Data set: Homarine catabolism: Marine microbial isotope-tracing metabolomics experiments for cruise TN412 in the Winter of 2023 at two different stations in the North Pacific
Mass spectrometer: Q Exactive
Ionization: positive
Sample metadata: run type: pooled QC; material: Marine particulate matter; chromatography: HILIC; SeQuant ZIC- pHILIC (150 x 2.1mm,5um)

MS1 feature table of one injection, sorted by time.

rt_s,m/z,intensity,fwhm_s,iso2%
965,64.017,6.8e4,52,-
966,85.077,1.5e5,5,-
966,103.087,8.9e4,5,-
966,94.546,5.1e4,15,-
966,91.030,3.7e4,35,-
967,180.045,1.3e5,48,-
967,281.936,4.1e4,45,-
967,222.911,8.1e4,46,-
967,124.004,4.3e4,40,-
968,221.024,3.6e4,76,-
969,92.037,3.0e5,15,-
969,165.071,6.2e4,65,-
970,125.082,6.6e4,70,-
971,124.037,3.8e4,56,-
972,143.049,1.6e5,116,-
972,157.029,8.1e4,65,-
972,199.006,4.0e4,28,-
972,136.950,3.9e4,60,-
973,256.887,3.7e4,63,-
973,203.956,3.6e4,161,-
974,165.067,1.9e5,66,16
974,308.091,4.2e4,12,-
974,163.033,3.6e4,41,-
975,163.075,3.3e4,14,-
979,60.058,4.3e4,5,-
979,215.088,4.1e4,8,-
980,61.040,3.2e5,6,-
980,95.050,1.6e5,17,-
980,143.011,3.4e4,81,-
981,112.062,2.1e5,13,-
981,99.056,1.4e5,216,-
981,70.066,1.1e5,13,-
981,97.040,9.0e4,9,-
981,96.045,8.6e4,14,-
981,159.022,5.8e4,6,-
981,120.056,5.5e4,8,-
981,85.052,4.8e4,8,-
981,123.056,4.7e4,22,-
981,137.057,3.8e4,5,-
981,70.041,3.0e4,9,-
